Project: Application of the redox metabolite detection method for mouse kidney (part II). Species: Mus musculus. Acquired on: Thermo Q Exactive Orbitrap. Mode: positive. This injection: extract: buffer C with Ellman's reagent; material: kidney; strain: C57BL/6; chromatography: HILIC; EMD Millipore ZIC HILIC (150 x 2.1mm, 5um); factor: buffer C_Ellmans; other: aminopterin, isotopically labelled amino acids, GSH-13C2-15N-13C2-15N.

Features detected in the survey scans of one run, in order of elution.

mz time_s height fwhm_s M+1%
858.896 307 7.8e4 51 -
358.980 307 7.8e4 13 -
463.147 307 7.7e4 50 -
441.947 307 7.5e4 20 -
906.843 307 7.3e4 10 -
229.199 307 7.0e4 38 -
250.104 307 6.8e4 29 -
105.954 307 6.3e4 29 -
246.134 307 6.3e4 15 -
360.202 308 6.0e5 31 -
544.458 308 3.8e5 99 -
137.037 308 2.6e5 26 -
878.814 308 2.0e5 61 -
143.154 308 1.3e5 47 -
223.034 308 1.2e5 34 -
185.165 308 1.1e5 54 -
229.118 308 9.7e4 42 -
145.170 308 9.6e4 76 -
786.657 308 9.4e4 13 -
853.892 308 8.9e4 48 -
253.118 308 8.3e4 28 -
200.092 308 8.1e4 38 -
248.113 308 8.0e4 19 -
89.060 308 7.3e4 51 -
180.102 308 5.9e4 25 -
476.395 308 4.6e4 18 -
201.052 310 5.2e5 31 -
429.133 310 4.3e5 23 19
555.001 310 3.7e5 22 22
130.123 310 2.1e5 18 -
284.099 310 1.0e5 18 -
183.078 310 9.6e4 75 -
600.520 310 7.4e4 16 -
261.242 310 7.3e4 43 -
620.437 310 7.2e4 16 -
127.075 310 7.1e4 28 -
432.238 310 6.8e4 38 -
205.086 310 6.7e4 13 -
265.180 310 5.2e4 16 -
240.109 311 6.5e5 28 15
362.086 311 6.0e5 34 -
284.197 311 5.9e5 92 -
88.076 311 3.6e5 70 -
119.035 311 2.5e5 20 -
210.135 311 2.0e5 16 -
186.149 311 1.3e5 67 -
149.117 311 1.2e5 16 -
193.143 311 1.1e5 134 -
250.188 311 6.2e4 28 -
145.985 311 6.2e4 10 -
156.138 311 5.3e4 29 -
183.101 313 2.0e5 25 -
545.461 313 1.4e5 95 -
361.205 313 1.2e5 29 -
205.118 313 1.1e5 29 -
371.315 313 1.0e5 76 -
247.129 313 8.4e4 35 -
421.322 313 8.2e4 45 -
192.168 313 6.6e4 45 -
233.174 313 6.3e4 18 -
232.170 313 6.0e4 41 -
236.150 313 5.7e4 19 -
238.180 313 5.1e4 16 -
228.098 314 1.5e5 23 -
456.917 314 1.2e5 81 -
160.025 314 1.0e5 26 -
154.072 314 6.7e4 9 -
274.081 314 5.4e4 9 -
176.005 314 4.8e4 18 -
137.088 316 3.5e5 18 -
196.133 316 9.0e4 86 -
215.158 316 8.5e4 62 -
120.089 317 8.5e4 29 -
407.269 319 2.0e5 95 -
112.051 319 2.0e5 22 -
197.078 319 1.6e5 10 -
374.063 319 1.1e5 92 -
364.136 319 1.1e5 22 -
178.035 319 6.4e4 34 -
417.040 319 6.2e4 37 -
297.144 319 5.9e4 25 -
181.010 319 5.7e4 15 -
327.078 319 4.7e4 13 -
311.040 320 7.2e4 10 -
200.128 322 1.9e5 21 -
320.207 322 9.1e4 18 -
217.191 322 6.8e4 26 -
576.982 322 6.6e4 16 -
576.410 322 6.6e4 31 -
278.269 322 5.8e4 40 -
166.107 322 5.0e4 34 -
929.834 322 4.7e4 16 -
340.082 323 3.0e5 26 -
178.086 323 1.4e5 21 -
137.027 323 1.1e5 12 -
273.253 323 9.0e4 91 -
123.117 323 5.5e4 24 -
191.111 323 5.0e4 25 -
173.092 324 5.9e5 24 9
244.111 324 1.2e5 22 -
